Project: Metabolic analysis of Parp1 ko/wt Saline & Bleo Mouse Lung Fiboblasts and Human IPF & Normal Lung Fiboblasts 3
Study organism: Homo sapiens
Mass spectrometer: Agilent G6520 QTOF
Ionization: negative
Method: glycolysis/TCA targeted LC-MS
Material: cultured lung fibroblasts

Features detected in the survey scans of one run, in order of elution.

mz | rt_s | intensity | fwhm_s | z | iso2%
137.036 | 179 | 6.4e2 | 8 | - | -
426.162 | 180 | 1.6e3 | 16 | 1 | -
208.070 | 180 | 1.4e3 | 52 | - | -
603.958 | 180 | 9.5e2 | 7 | - | -
269.248 | 180 | 7.9e2 | 17 | - | -
134.892 | 180 | 6.4e2 | 16 | - | -
211.131 | 180 | 6.3e2 | 10 | - | -
246.076 | 180 | 6.0e2 | 7 | - | -
219.040 | 180 | 6.0e2 | 23 | - | -
129.091 | 182 | 1.2e3 | 94 | - | -
1008.001 | 182 | 9.4e2 | 6 | - | -
347.008 | 182 | 8.6e2 | 13 | - | -
725.533 | 182 | 7.7e2 | 7 | - | -
685.604 | 182 | 6.6e2 | 22 | - | -
386.820 | 182 | 6.2e2 | 29 | - | -
340.992 | 182 | 6.1e2 | 25 | - | -
227.202 | 183 | 1.3e3 | 15 | - | -
305.045 | 183 | 1.2e3 | 11 | - | -
700.610 | 183 | 6.7e2 | 17 | - | -
390.822 | 183 | 6.5e2 | 8 | - | -
371.105 | 183 | 5.9e2 | 28 | - | -
304.063 | 184 | 1.6e3 | 32 | - | -
463.133 | 184 | 9.1e2 | 20 | - | -
389.157 | 184 | 8.6e2 | 21 | - | -
699.621 | 184 | 8.3e2 | 10 | - | -
225.080 | 184 | 6.1e2 | 35 | - | -
743.533 | 184 | 6.0e2 | 8 | - | -
177.045 | 185 | 7.1e2 | 11 | - | -
241.085 | 185 | 5.8e2 | 11 | - | -
227.200 | 186 | 1.7e3 | 75 | - | -
335.129 | 186 | 1.0e3 | 19 | - | -
739.520 | 186 | 8.0e2 | 6 | - | -
218.035 | 186 | 7.7e2 | 8 | - | -
279.235 | 186 | 7.2e2 | 8 | - | -
142.020 | 186 | 6.2e2 | 24 | - | -
176.044 | 187 | 1.1e3 | 27 | - | -
335.124 | 188 | 8.7e2 | 13 | - | -
303.072 | 188 | 8.1e2 | 24 | - | -
137.033 | 188 | 7.2e2 | 7 | - | -
171.137 | 189 | 1.9e3 | 39 | - | -
235.179 | 189 | 1.3e3 | 40 | - | -
327.104 | 189 | 9.9e2 | 9 | - | -
301.105 | 189 | 7.7e2 | 15 | - | -
401.113 | 189 | 7.5e2 | 15 | - | -
857.531 | 189 | 6.8e2 | 13 | - | -
357.929 | 190 | 8.9e2 | 49 | - | -
388.828 | 190 | 6.5e2 | 11 | - | -
481.964 | 190 | 6.4e2 | 9 | - | -
266.089 | 191 | 1.7e3 | 39 | - | -
380.990 | 191 | 6.3e2 | 6 | - | -
840.492 | 192 | 1.9e3 | 15 | - | -
211.069 | 192 | 6.0e2 | 13 | - | -
789.470 | 193 | 7.4e2 | 10 | - | -
257.078 | 193 | 7.0e2 | 10 | - | -
305.248 | 193 | 6.1e2 | 9 | - | -
806.507 | 194 | 1.0e3 | 9 | - | -
244.065 | 194 | 7.8e2 | 21 | - | -
596.329 | 194 | 6.3e2 | 10 | - | -
809.526 | 194 | 6.0e2 | 13 | - | -
807.515 | 195 | 9.4e2 | 11 | 1 | -
790.530 | 195 | 8.3e2 | 9 | - | -
833.532 | 195 | 7.2e2 | 16 | - | -
808.516 | 195 | 7.0e2 | 12 | - | -
781.499 | 195 | 6.4e2 | 19 | - | -
787.462 | 195 | 6.4e2 | 7 | - | -
455.174 | 196 | 1.6e3 | 20 | - | -
805.502 | 196 | 1.2e3 | 15 | - | -
1007.990 | 196 | 1.1e3 | 12 | - | -
477.284 | 196 | 1.0e3 | 8 | - | -
528.307 | 196 | 8.7e2 | 18 | 1 | -
482.315 | 197 | 8.4e2 | 17 | - | -
1005.005 | 197 | 5.8e2 | 32 | - | -
765.499 | 198 | 1.0e3 | 14 | - | -
303.232 | 198 | 1.0e3 | 14 | - | -
349.239 | 198 | 7.1e2 | 10 | - | -
783.512 | 198 | 6.2e2 | 12 | - | -
137.032 | 198 | 5.7e2 | 12 | - | -
741.474 | 199 | 8.5e2 | 13 | - | -
271.093 | 199 | 7.5e2 | 7 | - | -
171.102 | 199 | 7.1e2 | 16 | - | -
909.993 | 199 | 5.8e2 | 23 | - | -
280.040 | 200 | 8.4e2 | 20 | - | -
982.310 | 200 | 6.7e2 | 11 | - | -
684.607 | 200 | 6.6e2 | 4 | 1 | -
303.069 | 200 | 6.0e2 | 13 | - | -
456.175 | 200 | 5.9e2 | 12 | - | -
743.493 | 201 | 1.6e3 | 10 | - | -
526.289 | 201 | 1.3e3 | 17 | - | -
1008.005 | 201 | 8.1e2 | 11 | - | -
347.009 | 201 | 8.1e2 | 27 | - | -
502.288 | 202 | 1.1e3 | 14 | - | -
387.014 | 202 | 7.1e2 | 33 | - | -
969.001 | 203 | 6.9e2 | 10 | - | -
199.081 | 203 | 6.1e2 | 6 | - | -
395.246 | 204 | 1.1e3 | 16 | 1 | -
429.008 | 204 | 6.4e2 | 23 | - | -
790.546 | 204 | 6.4e2 | 13 | - | -
351.220 | 205 | 1.6e3 | 12 | - | -
1007.996 | 205 | 8.0e2 | 7 | - | -
439.282 | 205 | 7.3e2 | 13 | - | -
479.181 | 205 | 6.6e2 | 13 | - | -
425.249 | 206 | 1.3e3 | 16 | - | -
438.296 | 206 | 8.5e2 | 9 | - | -
381.231 | 207 | 1.5e3 | 18 | - | -
323.195 | 207 | 1.2e3 | 3 | - | -
897.015 | 207 | 8.2e2 | 49 | - | -
498.257 | 207 | 6.9e2 | 6 | - | -
411.244 | 207 | 6.7e2 | 5 | - | -
319.115 | 208 | 1.3e3 | 15 | - | -
476.276 | 208 | 1.0e3 | 16 | - | -
308.197 | 208 | 7.8e2 | 14 | - | -
177.040 | 208 | 7.0e2 | 14 | - | -
247.039 | 209 | 1.4e3 | 31 | - | -
322.211 | 209 | 9.0e2 | 14 | - | -
734.517 | 209 | 8.8e2 | 10 | - | -
477.283 | 209 | 5.7e2 | 14 | - | -
450.268 | 210 | 1.5e3 | 8 | - | -
425.255 | 210 | 1.0e3 | 9 | - | -
265.092 | 210 | 6.7e2 | 4 | - | -
744.496 | 210 | 6.5e2 | 5 | - | -
338.211 | 210 | 6.5e2 | 10 | - | -
377.237 | 210 | 6.3e2 | 11 | - | -
244.063 | 210 | 6.0e2 | 20 | - | -
450.262 | 211 | 1.6e3 | 12 | - | -
269.247 | 211 | 9.6e2 | 17 | - | -
778.556 | 211 | 8.9e2 | 22 | - | -
209.067 | 211 | 6.0e2 | 8 | - | -
380.982 | 212 | 6.2e2 | 14 | - | -
199.076 | 212 | 6.1e2 | 9 | - | -
411.238 | 213 | 8.7e2 | 14 | - | -
807.479 | 213 | 6.2e2 | 6 | - | -
152.929 | 213 | 6.1e2 | 13 | - | -
429.077 | 214 | 1.6e3 | 16 | 1 | -
759.516 | 214 | 1.6e3 | 28 | - | -
435.205 | 214 | 9.8e2 | 17 | - | -
150.933 | 214 | 8.1e2 | 48 | - | -
176.990 | 215 | 8.4e2 | 8 | - | -
717.476 | 215 | 6.8e2 | 27 | - | -
367.215 | 216 | 1.8e3 | 19 | - | -
341.194 | 216 | 1.2e3 | 6 | - | -
397.226 | 216 | 1.2e3 | 16 | - | -
116.971 | 216 | 1.2e3 | 104 | - | -
734.511 | 217 | 1.1e3 | 31 | 1 | -
215.164 | 217 | 1.0e3 | 15 | - | -
363.219 | 217 | 7.9e2 | 12 | - | -
805.482 | 217 | 7.7e2 | 23 | - | -
768.533 | 217 | 6.9e2 | 9 | - | -
417.208 | 218 | 1.0e3 | 16 | - | -
441.254 | 218 | 8.2e2 | 11 | - | -
230.987 | 218 | 6.8e2 | 14 | - | -
282.250 | 218 | 5.7e2 | 17 | - | -
349.206 | 219 | 1.7e3 | 16 | 1 | -
208.073 | 219 | 9.1e2 | 9 | - | -
129.094 | 219 | 7.1e2 | 9 | - | -
271.088 | 219 | 6.8e2 | 17 | - | -
381.372 | 220 | 1.4e3 | 19 | - | -
199.169 | 220 | 9.6e2 | 16 | - | -
760.521 | 220 | 9.0e2 | 32 | - | -
299.003 | 220 | 7.2e2 | 17 | - | -
409.401 | 220 | 7.0e2 | 11 | - | -
994.028 | 220 | 6.2e2 | 64 | - | -
978.976 | 221 | 1.1e3 | 74 | - | -
223.019 | 221 | 7.2e2 | 22 | - | -
247.042 | 222 | 1.4e3 | 18 | - | -
305.249 | 222 | 6.2e2 | 6 | - | -
425.361 | 222 | 6.1e2 | 22 | - | -
423.229 | 223 | 1.2e3 | 11 | - | -
326.106 | 223 | 7.5e2 | 7 | - | -
791.496 | 223 | 7.2e2 | 9 | - | -
395.385 | 223 | 6.3e2 | 20 | - | -
377.083 | 223 | 6.0e2 | 11 | - | -
253.080 | 223 | 5.7e2 | 7 | - | -
283.067 | 224 | 1.1e3 | 6 | - | -
509.215 | 224 | 8.6e2 | 10 | - | -
794.530 | 224 | 8.5e2 | 43 | - | -
593.976 | 224 | 7.8e2 | 27 | - | -
425.158 | 224 | 5.9e2 | 15 | - | -
283.063 | 225 | 1.3e3 | 13 | - | -
177.041 | 226 | 8.3e2 | 17 | - | -
762.538 | 227 | 9.1e2 | 29 | - | -
280.976 | 227 | 7.4e2 | 29 | - | -
368.363 | 227 | 7.2e2 | 9 | - | -
469.944 | 227 | 6.3e2 | 55 | - | -
367.357 | 228 | 1.7e3 | 20 | - | -
820.527 | 228 | 1.4e3 | 30 | - | -
305.022 | 228 | 1.2e3 | 8 | - | -
693.970 | 228 | 1.0e3 | 108 | - | -
353.339 | 228 | 7.4e2 | 24 | - | -
763.532 | 228 | 5.9e2 | 23 | - | -
151.058 | 229 | 1.7e3 | 50 | - | -
307.178 | 229 | 7.6e2 | 5 | - | -
383.141 | 229 | 7.0e2 | 9 | - | -
723.513 | 229 | 6.8e2 | 24 | - | -
211.065 | 229 | 5.9e2 | 7 | - | -
152.932 | 230 | 6.8e2 | 21 | - | -
1008.002 | 231 | 1.0e3 | 26 | - | -
1034.988 | 231 | 7.1e2 | 77 | - | -
466.295 | 231 | 7.1e2 | 16 | - | -
357.928 | 231 | 6.7e2 | 16 | - | -
339.324 | 232 | 1.6e3 | 21 | - | -
365.340 | 232 | 1.3e3 | 20 | - | -
251.130 | 232 | 1.1e3 | 18 | - | -
437.230 | 232 | 8.4e2 | 8 | - | -
269.246 | 232 | 6.7e2 | 11 | - | -
823.543 | 232 | 6.0e2 | 14 | - | -
353.196 | 232 | 5.8e2 | 13 | - | -
437.221 | 233 | 1.1e3 | 18 | - | -
791.487 | 233 | 6.5e2 | 8 | - | -
984.005 | 234 | 1.6e3 | 7 | - | -
347.006 | 234 | 8.5e2 | 20 | - | -
778.566 | 234 | 6.1e2 | 6 | - | -
183.008 | 235 | 1.3e3 | 31 | - | -
423.224 | 235 | 1.0e3 | 14 | - | -
263.127 | 235 | 9.7e2 | 8 | - | -
235.182 | 235 | 8.5e2 | 25 | - | -
177.038 | 235 | 6.5e2 | 18 | - | -
90.026 | 235 | 5.9e2 | 10 | - | -
380.988 | 235 | 5.8e2 | 6 | - | -
767.532 | 236 | 1.1e3 | 31 | - | -
337.197 | 236 | 6.4e2 | 9 | - | -
325.305 | 237 | 1.0e3 | 18 | - | -
199.167 | 237 | 7.3e2 | 14 | - | -
603.951 | 237 | 7.3e2 | 10 | - | -
792.546 | 237 | 6.0e2 | 13 | - | -
271.082 | 237 | 5.9e2 | 12 | - | -
307.163 | 238 | 1.3e3 | 7 | - | -
277.165 | 238 | 1.1e3 | 4 | - | -
359.294 | 239 | 1.9e3 | 18 | - | -
269.243 | 239 | 9.4e2 | 7 | - | -
467.303 | 239 | 9.3e2 | 11 | - | -
361.309 | 239 | 6.4e2 | 9 | - | -
737.535 | 239 | 6.0e2 | 25 | - | -
481.304 | 239 | 5.8e2 | 11 | - | -
397.332 | 240 | 6.9e2 | 13 | - | -
383.313 | 240 | 6.7e2 | 16 | - | -
768.530 | 240 | 6.1e2 | 37 | - | -
325.310 | 241 | 1.2e3 | 8 | - | -
419.114 | 241 | 1.1e3 | 50 | - | -
764.530 | 241 | 9.9e2 | 27 | - | -
377.083 | 241 | 8.8e2 | 30 | - | -
818.544 | 241 | 6.7e2 | 9 | - | -
360.296 | 242 | 7.2e2 | 16 | - | -
217.164 | 242 | 6.6e2 | 11 | - | -
684.600 | 242 | 6.3e2 | 28 | - | -
291.197 | 243 | 6.2e2 | 14 | - | -
335.293 | 243 | 6.1e2 | 10 | - | -
281.039 | 244 | 7.0e2 | 9 | - | -
223.018 | 244 | 6.9e2 | 9 | - | -
271.086 | 244 | 5.8e2 | 9 | - | -
369.120 | 245 | 1.5e3 | 24 | - | -
298.997 | 245 | 1.3e3 | 12 | - | -
337.309 | 245 | 1.1e3 | 17 | - | -
151.055 | 245 | 1.0e3 | 10 | - | -
85.029 | 246 | 1.6e3 | 77 | - | -
355.267 | 246 | 1.5e3 | 21 | - | -
769.506 | 246 | 7.3e2 | 27 | - | -
358.281 | 246 | 7.2e2 | 14 | - | -
298.278 | 246 | 5.9e2 | 7 | - | -
337.201 | 246 | 5.7e2 | 4 | - | -
817.505 | 247 | 1.1e3 | 25 | - | -
356.261 | 247 | 8.9e2 | 6 | - | -
313.167 | 247 | 8.4e2 | 5 | - | -
319.252 | 248 | 1.1e3 | 9 | - | -
309.167 | 248 | 8.8e2 | 12 | - | -
299.254 | 248 | 8.3e2 | 10 | - | -
347.012 | 248 | 7.1e2 | 11 | - | -
152.933 | 248 | 6.2e2 | 18 | - | -
312.297 | 249 | 1.3e3 | 22 | - | -
368.114 | 249 | 1.1e3 | 15 | - | -
149.045 | 249 | 7.3e2 | 26 | - | -
603.959 | 249 | 7.1e2 | 36 | - | -
256.990 | 249 | 5.8e2 | 6 | - | -
366.107 | 250 | 1.2e3 | 19 | - | -
279.145 | 250 | 1.1e3 | 11 | - | -
298.282 | 250 | 7.2e2 | 4 | - | -
116.073 | 250 | 6.7e2 | 32 | - | -
381.244 | 250 | 5.7e2 | 16 | - | -
367.231 | 251 | 1.0e3 | 19 | - | -
187.100 | 251 | 7.8e2 | 10 | - | -
734.522 | 251 | 6.2e2 | 8 | - | -
508.296 | 252 | 1.2e3 | 13 | - | -
1007.999 | 252 | 8.3e2 | 12 | - | -
366.112 | 252 | 8.3e2 | 12 | - | -
101.024 | 253 | 1.8e3 | 69 | - | -
509.313 | 253 | 1.3e3 | 21 | - | -
310.281 | 253 | 1.2e3 | 13 | - | -
323.180 | 253 | 9.4e2 | 12 | - | -
333.279 | 254 | 1.8e3 | 9 | - | -
227.199 | 254 | 1.4e3 | 26 | - | -
511.324 | 254 | 7.9e2 | 15 | - | -
183.006 | 254 | 7.6e2 | 19 | - | -
465.317 | 254 | 7.2e2 | 11 | - | -
380.252 | 254 | 7.0e2 | 22 | - | -
390.823 | 255 | 5.8e2 | 21 | - | -
319.245 | 256 | 1.8e3 | 11 | - | -
365.222 | 256 | 1.7e3 | 24 | - | -
485.311 | 256 | 1.1e3 | 20 | - | -
793.502 | 256 | 7.9e2 | 19 | - | -
292.070 | 256 | 6.1e2 | 26 | - | -
293.248 | 256 | 6.1e2 | 7 | - | -
223.101 | 256 | 5.8e2 | 7 | - | -
295.263 | 257 | 1.8e3 | 26 | 1 | -
305.019 | 257 | 1.1e3 | 14 | - | -
240.081 | 257 | 6.5e2 | 21 | - | -
356.266 | 257 | 6.3e2 | 8 | - | -
867.529 | 258 | 1.4e3 | 42 | - | -
187.097 | 258 | 9.9e2 | 23 | - | -
821.534 | 258 | 8.6e2 | 16 | 1 | -
342.155 | 258 | 7.2e2 | 11 | - | -
266.150 | 258 | 6.1e2 | 24 | - | -
423.226 | 258 | 6.0e2 | 12 | - | -
299.252 | 259 | 9.8e2 | 9 | - | -
462.312 | 259 | 8.2e2 | 20 | - | -
149.042 | 259 | 7.9e2 | 17 | - | -
943.505 | 259 | 7.5e2 | 42 | - | -
199.132 | 260 | 7.0e2 | 14 | - | -
911.563 | 261 | 1.5e3 | 31 | - | -
312.165 | 261 | 1.3e3 | 16 | - | -
317.223 | 261 | 1.2e3 | 19 | - | -
709.942 | 261 | 7.7e2 | 61 | - | -
347.008 | 261 | 7.2e2 | 21 | - | -
152.929 | 261 | 7.1e2 | 7 | - | -
968.997 | 261 | 6.7e2 | 20 | - | -
322.210 | 262 | 1.1e3 | 5 | - | -
174.991 | 262 | 9.1e2 | 7 | - | -
289.112 | 262 | 8.5e2 | 5 | - | -
293.244 | 262 | 8.4e2 | 11 | - | -
481.963 | 262 | 6.7e2 | 20 | - | -
298.997 | 262 | 6.0e2 | 5 | - | -
171.137 | 263 | 1.7e3 | 58 | - | -
123.046 | 264 | 9.0e2 | 18 | - | -
95.013 | 264 | 8.8e2 | 42 | - | -
909.549 | 265 | 1.1e3 | 31 | - | -
897.569 | 265 | 6.6e2 | 22 | - | -
777.561 | 265 | 5.9e2 | 10 | - | -
131.034 | 266 | 1.0e3 | 63 | - | -
884.004 | 266 | 8.1e2 | 57 | - | -
188.043 | 266 | 6.3e2 | 20 | - | -
377.236 | 267 | 1.0e3 | 21 | - | -
223.020 | 267 | 7.4e2 | 23 | - | -
301.372 | 267 | 6.9e2 | 15 | - | -
242.176 | 267 | 6.8e2 | 12 | - | -
241.081 | 267 | 6.1e2 | 5 | - | -
881.517 | 268 | 1.5e3 | 29 | - | -
912.568 | 268 | 9.5e2 | 29 | 1 | -
868.536 | 268 | 9.0e2 | 44 | - | -
174.989 | 268 | 7.1e2 | 11 | - | -
872.552 | 268 | 1.7e3 | 36 | 1 | -
459.293 | 268 | 8.0e2 | 23 | - | -
149.046 | 268 | 6.7e2 | 8 | - | -
481.292 | 269 | 1.3e3 | 6 | - | -
291.222 | 269 | 6.9e2 | 7 | - | -
279.382 | 269 | 6.9e2 | 20 | - | -
181.006 | 269 | 6.3e2 | 12 | - | -
365.140 | 269 | 5.8e2 | 22 | - | -
171.101 | 270 | 1.4e3 | 34 | - | -
132.092 | 270 | 1.4e3 | 48 | - | -
199.164 | 270 | 7.4e2 | 11 | - | -
201.029 | 271 | 5.7e2 | 11 | - | -
278.220 | 272 | 9.5e2 | 23 | - | -
882.520 | 272 | 7.3e2 | 30 | - | -
910.554 | 272 | 5.9e2 | 40 | - | -
212.088 | 273 | 1.1e3 | 47 | - | -
299.131 | 273 | 9.6e2 | 10 | - | -
297.153 | 273 | 8.9e2 | 21 | - | -
693.975 | 273 | 8.1e2 | 11 | - | -
357.931 | 273 | 7.8e2 | 47 | - | -
299.001 | 273 | 7.8e2 | 12 | - | -
271.084 | 273 | 7.0e2 | 14 | - | -
152.930 | 273 | 6.1e2 | 16 | - | -
305.019 | 274 | 8.6e2 | 13 | - | -
183.007 | 274 | 8.3e2 | 17 | - | -
223.019 | 274 | 8.0e2 | 10 | - | -
994.029 | 274 | 6.1e2 | 31 | - | -
843.532 | 275 | 1.2e3 | 31 | - | -
151.053 | 275 | 9.7e2 | 29 | - | -
154.948 | 275 | 5.7e2 | 12 | - | -
436.297 | 276 | 1.5e3 | 21 | - | -
312.161 | 276 | 1.1e3 | 16 | - | -
855.504 | 276 | 9.7e2 | 38 | 1 | -
593.977 | 276 | 6.5e2 | 46 | - | -
298.249 | 276 | 6.3e2 | 16 | - | -
150.053 | 276 | 6.2e2 | 9 | - | -
199.167 | 277 | 8.1e2 | 4 | - | -
207.135 | 277 | 7.3e2 | 7 | - | -
340.991 | 277 | 6.4e2 | 24 | - | -
860.536 | 278 | 9.0e2 | 29 | - | -
1176.234 | 278 | 8.2e2 | 125 | - | -
433.281 | 278 | 7.7e2 | 10 | - | -
149.045 | 278 | 7.1e2 | 17 | - | -
844.544 | 278 | 6.5e2 | 17 | - | -
861.547 | 279 | 1.3e3 | 31 | 1 | -
299.135 | 279 | 1.1e3 | 24 | - | -
377.088 | 279 | 9.0e2 | 14 | - | -
356.170 | 279 | 6.9e2 | 21 | - | -
258.239 | 279 | 6.5e2 | 14 | - | -
271.223 | 280 | 1.6e3 | 14 | - | -
123.044 | 280 | 8.6e2 | 13 | - | -
114.029 | 280 | 6.2e2 | 18 | - | -
845.540 | 280 | 5.7e2 | 52 | - | -
